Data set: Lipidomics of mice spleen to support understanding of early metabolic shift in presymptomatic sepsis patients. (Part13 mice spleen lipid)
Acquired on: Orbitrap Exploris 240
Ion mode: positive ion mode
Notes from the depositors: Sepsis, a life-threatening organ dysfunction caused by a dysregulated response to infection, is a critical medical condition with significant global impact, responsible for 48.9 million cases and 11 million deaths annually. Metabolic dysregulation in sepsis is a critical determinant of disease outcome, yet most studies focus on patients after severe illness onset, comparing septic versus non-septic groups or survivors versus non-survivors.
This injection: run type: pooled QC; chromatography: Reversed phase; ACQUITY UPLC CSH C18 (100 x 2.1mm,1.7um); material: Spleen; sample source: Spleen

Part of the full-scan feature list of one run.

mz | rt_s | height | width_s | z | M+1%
894.301 | 373 | 1.4e7 | 10 | - | -
564.251 | 375 | 8.7e6 | 6 | 1 | 47
626.216 | 377 | 6.3e7 | 5 | 1 | 62
730.245 | 378 | 1.4e7 | 8 | 1 | 68
685.187 | 379 | 5.0e7 | 6 | 1 | 68
595.137 | 379 | 3.9e7 | 6 | 1 | 57
702.214 | 380 | 1.9e8 | 6 | 1 | 65
723.143 | 380 | 7.4e6 | 8 | - | -
744.261 | 380 | 7.1e6 | 8 | 1 | 73
836.199 | 381 | 3.5e7 | 7 | 1 | 78
782.569 | 382 | 4.9e7 | 7 | 1 | 49
912.197 | 382 | 1.1e7 | 7 | 1 | 78
754.562 | 382 | 1.1e7 | 7 | 1 | 52
698.499 | 382 | 9.6e6 | 6 | 1 | 51
626.216 | 388 | 4.5e7 | 8 | 1 | 59
760.201 | 389 | 8.4e6 | 6 | 1 | 71
730.245 | 392 | 4.9e7 | 10 | 1 | 62
707.169 | 393 | 1.4e7 | 10 | 1 | 69
723.143 | 393 | 1.3e7 | 9 | 1 | 67
746.259 | 393 | 8.0e6 | 11 | - | -
702.214 | 393 | 6.5e8 | 7 | 1 | 65
595.137 | 393 | 1.3e8 | 7 | 1 | 54
686.187 | 393 | 2.2e7 | 7 | - | -
687.186 | 393 | 1.6e7 | 7 | 1 | 47
563.074 | 393 | 1.2e7 | 7 | 1 | 51
202.078 | 393 | 8.0e6 | 7 | - | -
667.177 | 394 | 6.0e7 | 7 | 1 | 64
685.187 | 394 | 3.1e7 | 7 | - | -
728.230 | 394 | 8.5e6 | 7 | 1 | 70
744.260 | 395 | 1.5e7 | 12 | 1 | 66
651.145 | 395 | 1.2e7 | 7 | 1 | 56
579.106 | 395 | 8.1e6 | 7 | - | -
709.168 | 395 | 7.9e6 | 10 | - | -
832.585 | 397 | 8.9e6 | 13 | 1 | 54
756.554 | 398 | 1.3e7 | 7 | 1 | 47
759.588 | 398 | 8.2e6 | 6 | 1 | 45
912.197 | 399 | 1.3e7 | 22 | - | -
744.554 | 400 | 1.6e7 | 6 | 1 | 44
703.575 | 404 | 3.0e8 | 6 | 1 | 44
725.557 | 404 | 8.5e6 | 6 | 1 | 40
836.199 | 407 | 9.8e6 | 7 | 1 | 77
806.569 | 410 | 8.9e7 | 9 | 1 | 52
913.198 | 413 | 1.1e7 | 22 | 1 | 92
706.538 | 414 | 3.3e7 | 9 | 1 | 42
738.647 | 421 | 7.1e6 | 9 | 1 | 46
832.585 | 423 | 1.3e7 | 10 | 1 | 53
836.544 | 425 | 1.3e7 | 9 | 1 | 51
792.591 | 426 | 7.3e6 | 8 | 1 | 52
744.261 | 431 | 8.8e8 | 7 | 1 | 69
667.177 | 431 | 1.3e7 | 7 | 1 | 64
800.322 | 431 | 9.4e6 | 6 | 1 | 63
202.078 | 431 | 8.7e6 | 15 | - | -
772.292 | 432 | 3.5e7 | 6 | 1 | 74
760.201 | 433 | 1.6e7 | 7 | 1 | 69
536.165 | 434 | 2.3e7 | 7 | 1 | 46
904.591 | 439 | 3.9e7 | 7 | 1 | 51
887.564 | 439 | 8.3e6 | 7 | 1 | 49
732.554 | 439 | 7.9e7 | 18 | 1 | 45
782.569 | 441 | 8.0e8 | 7 | 1 | 49
764.523 | 442 | 3.8e7 | 7 | 1 | 49
804.551 | 442 | 2.7e7 | 8 | 1 | 47
820.525 | 442 | 7.8e6 | 8 | 1 | 41
760.201 | 452 | 2.4e8 | 7 | 1 | 72
908.293 | 452 | 2.3e7 | 7 | 1 | 80
816.263 | 452 | 2.2e7 | 6 | 1 | 71
894.277 | 452 | 1.6e7 | 8 | 1 | 79
857.185 | 452 | 8.8e6 | 7 | 1 | 74
852.230 | 452 | 1.4e8 | 8 | 1 | 77
880.262 | 452 | 4.8e7 | 7 | 1 | 78
817.194 | 452 | 1.8e7 | 7 | 1 | 75
705.591 | 452 | 9.0e6 | 8 | 1 | 55
873.160 | 452 | 8.6e6 | 8 | 1 | 83
790.538 | 453 | 1.5e7 | 9 | 1 | 52
836.199 | 453 | 1.4e7 | 8 | 1 | 78
808.585 | 454 | 1.6e8 | 9 | 1 | 52
812.544 | 456 | 2.3e7 | 9 | 1 | 49
758.569 | 459 | 6.7e8 | 8 | 1 | 47
669.156 | 460 | 1.7e7 | 8 | 1 | 60
780.551 | 460 | 1.7e7 | 8 | 1 | 48
776.232 | 461 | 1.4e8 | 8 | 1 | 73
741.195 | 461 | 8.7e7 | 8 | 1 | 70
818.279 | 461 | 9.5e6 | 9 | 1 | 80
797.162 | 461 | 7.0e6 | 8 | 1 | 73
804.264 | 462 | 2.7e7 | 8 | 1 | 78
728.266 | 470 | 7.8e6 | 8 | 1 | 70
700.234 | 470 | 2.2e8 | 7 | 1 | 66
705.231 | 472 | 7.3e6 | 7 | 1 | 31
852.230 | 473 | 1.2e7 | 8 | 1 | 81
784.585 | 474 | 1.3e8 | 8 | 1 | 49
740.522 | 474 | 3.3e7 | 8 | 1 | 45
834.601 | 474 | 2.0e7 | 8 | 1 | 59
720.554 | 478 | 1.5e7 | 8 | 1 | 42
968.320 | 480 | 1.6e7 | 10 | - | -
952.301 | 481 | 5.6e7 | 12 | 1 | 90
792.592 | 481 | 7.6e6 | 12 | - | -
965.298 | 482 | 7.0e6 | 9 | - | -
924.270 | 483 | 2.6e9 | 10 | 1 | 88
202.078 | 483 | 3.5e7 | 9 | 1 | 12
889.233 | 483 | 1.8e7 | 7 | 1 | 74
945.199 | 483 | 1.4e7 | 10 | 1 | 87
925.174 | 483 | 1.3e7 | 8 | - | -
926.171 | 483 | 1.2e7 | 6 | - | -
359.029 | 483 | 1.1e7 | 10 | 1 | 35
371.101 | 483 | 9.1e6 | 8 | 1 | 26
268.978 | 483 | 7.2e6 | 9 | - | -
980.333 | 484 | 6.3e7 | 10 | 1 | 95
966.316 | 484 | 2.0e7 | 11 | 1 | 89
355.070 | 484 | 1.6e7 | 8 | - | -
969.319 | 484 | 1.0e7 | 11 | 1 | 56
816.214 | 484 | 8.2e6 | 9 | 1 | 64
429.089 | 484 | 7.6e6 | 8 | 1 | 34
299.062 | 485 | 1.1e7 | 9 | - | -
815.214 | 485 | 9.0e6 | 10 | - | -
850.251 | 486 | 3.6e7 | 10 | 1 | 77
984.331 | 486 | 1.6e7 | 10 | 1 | 44
743.174 | 486 | 1.5e7 | 9 | 1 | 74
892.231 | 486 | 7.2e6 | 10 | - | -
766.538 | 489 | 1.9e7 | 10 | 1 | 56
818.194 | 491 | 1.3e7 | 8 | 1 | 79
753.613 | 492 | 7.8e7 | 8 | 1 | 45
908.293 | 492 | 4.4e7 | 9 | 1 | 85
880.262 | 492 | 3.3e7 | 8 | 1 | 84
817.192 | 492 | 1.5e7 | 8 | - | -
852.230 | 493 | 1.1e8 | 8 | 1 | 78
857.185 | 493 | 1.4e7 | 8 | 1 | 76
894.278 | 493 | 1.4e7 | 10 | 1 | 88
810.601 | 493 | 1.7e7 | 9 | 1 | 51
818.606 | 493 | 1.6e7 | 9 | 1 | 50
873.159 | 493 | 1.0e7 | 8 | 1 | 83
716.523 | 495 | 1.0e7 | 9 | - | -
784.585 | 496 | 4.2e7 | 11 | 1 | 47
766.575 | 496 | 2.3e7 | 9 | 1 | 50
776.232 | 498 | 2.0e7 | 9 | 1 | 69
748.528 | 500 | 4.3e7 | 8 | 1 | 47
910.218 | 501 | 1.2e7 | 8 | 1 | 82
700.235 | 503 | 2.2e7 | 8 | 1 | 66
638.270 | 509 | 1.5e7 | 7 | 1 | 53
774.543 | 514 | 8.1e6 | 13 | 1 | 51
768.590 | 521 | 3.7e7 | 11 | 1 | 49
954.154 | 522 | 1.3e7 | 10 | 1 | 95
700.235 | 524 | 1.7e7 | 14 | 1 | 69
794.606 | 534 | 6.6e7 | 12 | 1 | 50
1104.171 | 538 | 2.0e7 | 12 | 1 | 103
724.528 | 540 | 7.5e7 | 9 | 1 | 46
810.601 | 541 | 3.9e7 | 10 | 1 | 50
731.606 | 544 | 2.1e7 | 10 | 1 | 47
928.249 | 545 | 1.1e7 | 9 | 1 | 62
834.601 | 546 | 4.0e7 | 10 | 1 | 52
744.590 | 546 | 2.3e7 | 13 | 1 | 47
1044.204 | 546 | 1.1e7 | 14 | 1 | 100
891.212 | 546 | 1.1e7 | 9 | 1 | 86
836.613 | 548 | 7.8e6 | 21 | - | -
750.543 | 550 | 3.5e7 | 12 | 1 | 45
772.526 | 550 | 9.0e6 | 12 | 1 | 43
734.569 | 551 | 8.9e8 | 9 | 1 | 44
756.551 | 551 | 3.7e7 | 10 | 1 | 47
1468.132 | 551 | 1.1e7 | 7 | 1 | 89
770.605 | 555 | 1.5e7 | 10 | 1 | 47
782.567 | 567 | 1.4e7 | 12 | 1 | 48
834.220 | 567 | 7.8e6 | 9 | 1 | 71
760.585 | 569 | 3.4e8 | 13 | 1 | 47
846.311 | 570 | 2.4e7 | 9 | 1 | 70
1104.171 | 570 | 8.4e6 | 10 | 1 | 95
202.078 | 572 | 8.9e6 | 10 | - | -
818.279 | 574 | 6.3e8 | 9 | 1 | 76
926.251 | 574 | 2.0e7 | 12 | 1 | 85
610.184 | 574 | 4.7e7 | 8 | 1 | 56
538.519 | 583 | 1.3e7 | 8 | 1 | 39
520.509 | 583 | 8.7e6 | 8 | 1 | 34
1105.171 | 585 | 1.0e7 | 10 | 1 | 98
1104.171 | 585 | 9.2e6 | 10 | - | -
810.601 | 587 | 2.5e8 | 10 | 1 | 52
792.554 | 587 | 3.4e7 | 9 | 1 | 52
832.582 | 587 | 9.7e6 | 8 | 1 | 51
786.601 | 589 | 6.5e7 | 12 | 1 | 50
894.187 | 592 | 1.7e8 | 9 | 1 | 82
834.220 | 592 | 9.2e7 | 9 | 1 | 77
936.234 | 592 | 1.1e7 | 10 | 1 | 90
950.249 | 592 | 9.5e6 | 10 | 1 | 94
890.283 | 592 | 8.8e6 | 10 | 1 | 84
915.116 | 592 | 7.4e6 | 9 | 1 | 86
922.218 | 593 | 2.1e7 | 10 | 1 | 83
836.616 | 593 | 1.6e7 | 10 | 1 | 59
1012.268 | 610 | 1.7e7 | 9 | 1 | 91
984.237 | 611 | 5.0e7 | 10 | 1 | 95
786.601 | 613 | 1.2e8 | 10 | 1 | 49
812.616 | 615 | 9.0e6 | 17 | 1 | 51
1072.234 | 617 | 7.2e6 | 8 | 1 | 98
1044.204 | 618 | 4.5e7 | 10 | 1 | 99
1100.266 | 619 | 8.1e6 | 10 | 1 | 101
774.253 | 625 | 1.0e8 | 9 | 1 | 73
862.251 | 625 | 1.4e7 | 8 | 1 | 71
834.220 | 627 | 1.8e8 | 10 | 1 | 81
817.193 | 627 | 1.5e7 | 10 | 1 | 84
355.070 | 630 | 7.8e6 | 12 | 1 | 35
1054.352 | 630 | 5.7e7 | 12 | 1 | 91
998.426 | 630 | 1.3e7 | 12 | - | -
1000.425 | 630 | 1.1e7 | 12 | 1 | 59
998.398 | 630 | 1.0e7 | 12 | - | -
1059.349 | 630 | 9.2e6 | 12 | - | -
